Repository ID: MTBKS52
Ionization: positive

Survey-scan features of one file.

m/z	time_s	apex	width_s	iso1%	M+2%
672.638	1058	4.6e1	12	68	-
734.757	1058	3.4e1	5	-	-
505.449	1058	2.5e1	4	-	-
362.932	1058	2.4e1	4	-	-
492.450	1058	1.9e1	8	-	-
563.533	1059	4.3e1	13	-	-
698.631	1059	4.0e1	8	-	-
730.693	1059	3.1e1	6	-	-
487.384	1059	2.5e1	4	-	-
733.681	1059	2.4e1	5	-	-
861.478	1059	1.6e1	3	-	-
530.470	1059	1.3e1	4	-	-
714.688	1059	3.3e1	5	-	-
689.675	1059	2.2e1	9	-	-
541.541	1059	1.5e1	5	-	-
575.523	1060	3.9e1	4	-	-
531.440	1060	3.5e1	4	-	-
751.519	1060	2.7e1	8	-	-
839.487	1060	2.0e1	6	-	-
410.351	1060	1.9e1	5	-	-
457.331	1060	1.1e1	4	-	-
600.542	1060	4.5e1	8	-	-
265.971	1060	3.9e1	4	-	-
655.591	1060	3.9e1	10	-	-
583.597	1060	2.9e1	7	-	-
520.472	1060	2.9e1	6	-	-
443.336	1060	2.5e1	3	-	-
498.507	1060	2.4e1	6	-	-
723.676	1060	2.4e1	6	-	-
415.300	1060	1.9e1	6	-	-
588.537	1061	4.9e1	8	-	-
668.633	1061	4.8e1	5	-	-
639.557	1061	3.0e1	7	-	-
502.435	1061	1.3e1	3	-	-
513.413	1061	1.2e1	4	-	-
173.083	1061	1.1e1	3	-	-
704.697	1061	4.6e1	8	-	-
539.530	1061	3.8e1	4	-	-
683.631	1061	3.1e1	4	-	-
584.619	1061	2.9e1	4	-	-
738.690	1061	2.2e1	4	-	-
371.278	1061	2.1e1	4	-	-
542.442	1061	1.9e1	5	-	-
686.650	1062	4.3e1	7	-	-
645.606	1062	3.9e1	18	-	-
549.516	1062	3.8e1	8	-	-
508.484	1062	3.3e1	9	-	-
357.268	1062	3.2e1	6	-	-
605.587	1062	4.8e1	3	-	-
495.470	1062	1.7e1	6	-	-
339.348	1062	1.0e1	5	-	-
559.505	1063	3.5e1	7	-	-
158.972	1063	3.0e1	7	-	-
413.267	1063	2.8e1	9	-	-
528.424	1063	2.7e1	3	-	-
757.664	1063	2.0e1	5	-	-
559.493	1063	4.1e1	9	-	-
553.546	1063	4.0e1	8	-	-
535.502	1063	3.2e1	10	-	-
523.494	1063	3.0e1	10	-	-
391.288	1063	2.2e1	3	-	-
760.765	1063	2.0e1	6	-	-
197.981	1063	1.5e1	5	-	-
747.723	1063	1.5e1	4	-	-
615.557	1064	4.6e1	5	-	-
534.502	1064	3.8e1	8	-	-
529.436	1064	2.4e1	9	-	-
679.710	1064	1.8e1	3	-	-
761.682	1064	1.0e1	5	-	-
654.605	1064	4.4e1	7	-	-
575.518	1064	4.1e1	5	-	-
657.600	1064	3.9e1	8	-	-
627.569	1064	3.4e1	5	-	-
533.473	1064	3.3e1	5	-	-
585.506	1064	3.0e1	6	-	-
528.537	1064	2.9e1	4	-	-
466.428	1064	1.8e1	5	-	-
380.336	1064	1.6e1	4	-	-
438.385	1064	1.2e1	3	-	-
536.509	1065	4.6e1	3	-	-
661.638	1065	4.3e1	3	-	-
573.505	1065	4.2e1	8	-	-
537.519	1065	3.7e1	4	-	-
599.524	1065	3.6e1	8	-	-
663.469	1065	3.3e1	4	-	-
496.473	1065	3.1e1	6	-	-
673.625	1065	3.0e1	4	-	-
511.506	1065	2.7e1	5	-	-
555.568	1065	2.5e1	14	-	-
339.353	1065	2.4e1	5	-	-
429.319	1065	2.4e1	5	-	-
480.445	1065	1.9e1	4	-	-
527.416	1065	1.6e1	4	-	-
149.936	1065	1.3e1	5	-	-
601.541	1065	4.9e1	4	-	-
647.618	1065	4.4e1	5	-	-
539.533	1065	3.9e1	4	-	-
522.506	1065	3.8e1	6	-	-
510.503	1065	3.6e1	4	-	-
541.557	1065	2.7e1	8	-	-
506.463	1065	2.6e1	10	-	-
498.501	1065	2.6e1	4	-	-
708.512	1065	1.8e1	3	-	-
629.568	1066	4.4e1	4	-	-
521.471	1066	3.3e1	4	-	-
694.497	1066	3.2e1	10	-	-
546.501	1066	3.0e1	4	-	-
399.314	1066	2.7e1	7	-	-
519.456	1066	2.7e1	6	-	-
313.242	1066	2.4e1	5	-	-
440.369	1066	2.1e1	3	-	-
861.478	1066	1.5e1	5	-	-
526.541	1066	4.5e1	3	-	-
547.493	1066	3.6e1	5	-	-
525.511	1066	3.5e1	9	-	-
512.525	1066	3.0e1	3	-	-
569.576	1066	3.0e1	4	-	-
394.357	1066	1.3e1	3	-	-
469.435	1066	1.3e1	4	-	-
628.573	1067	4.5e1	7	-	-
510.492	1067	3.4e1	3	-	-
681.642	1067	2.8e1	4	-	-
505.443	1067	2.7e1	6	-	-
643.589	1067	4.7e1	5	-	-
743.669	1067	2.5e1	5	-	-
528.852	1069	4.7e1	2	-	-
839.505	1069	3.4e1	5	-	-
103.508	1069	3.4e1	3	-	-
139.931	1070	4.4e1	3	-	-
240.891	1070	3.0e1	5	-	-
108.964	1070	2.5e1	4	-	-
124.961	1070	2.9e1	6	-	-
130.012	1070	2.2e1	10	-	-
158.006	1071	3.8e1	10	-	-
342.806	1071	2.5e1	3	-	-
391.794	1071	2.5e1	4	-	-
145.932	1072	4.3e1	3	-	-
425.762	1072	4.2e1	3	-	-
214.894	1072	2.3e1	5	-	-
217.862	1072	2.1e1	6	-	-
396.742	1073	2.7e1	5	-	-
312.811	1073	2.4e1	4	-	-
133.933	1074	4.1e1	3	-	-
211.904	1074	1.2e1	5	-	-
592.653	1074	1.5e1	4	-	-
148.937	1074	1.4e1	5	-	-
325.832	1075	1.5e1	5	-	-
212.884	1075	1.3e1	2	-	-
151.989	1075	1.1e1	4	-	-
300.900	1075	3.6e1	3	-	-
434.716	1075	2.2e1	5	-	-
111.523	1075	1.8e1	4	-	-
253.841	1075	1.3e1	4	-	-
117.965	1076	1.2e1	5	-	-
109.021	1076	2.0e1	6	-	-
105.961	1076	8.1e0	4	-	-
112.961	1077	4.7e1	9	-	-
273.895	1077	1.4e1	2	-	-
294.868	1077	2.8e1	7	-	-
199.987	1077	2.5e1	3	-	-
451.791	1077	1.7e1	7	-	-
148.472	1077	1.3e1	6	-	-
262.868	1078	3.0e1	6	-	-
299.905	1078	2.9e1	5	-	-
271.900	1078	1.8e1	6	-	-
145.934	1078	4.4e1	8	-	-
137.991	1078	2.6e1	5	-	-
172.961	1078	2.5e1	5	-	-
102.015	1078	1.7e1	9	-	-
127.966	1078	1.6e1	6	-	-
136.465	1078	1.3e1	3	-	-
494.808	1079	4.5e1	4	-	-
263.871	1079	3.4e1	6	-	-
143.967	1079	3.3e1	8	-	-
260.877	1079	3.1e1	8	-	-
131.973	1079	3.0e1	18	-	-
180.993	1079	2.0e1	5	-	-
125.470	1079	1.1e1	6	-	-
512.819	1080	3.5e1	10	-	-
199.989	1080	2.4e1	5	-	-
597.653	1080	1.3e1	6	-	-
246.942	1080	1.2e1	6	-	-
125.961	1080	1.2e1	5	-	-
409.792	1080	1.1e1	7	-	-
304.887	1080	3.8e1	5	-	-
138.996	1080	1.9e1	5	-	-
365.795	1080	1.7e1	5	-	-
185.921	1080	1.6e1	7	-	-
299.908	1081	3.2e1	3	-	-
110.521	1081	3.2e1	18	-	-
140.961	1081	2.2e1	6	-	-
206.434	1081	1.8e1	5	-	-
238.372	1081	1.4e1	6	-	-
257.879	1081	1.3e1	6	-	-
163.995	1081	9.5e0	4	-	-
480.721	1081	2.5e1	4	-	-
183.991	1082	2.5e1	3	-	-
127.458	1082	1.8e1	9	-	-
176.977	1082	1.4e1	8	-	-
364.788	1082	9.3e0	11	-	-
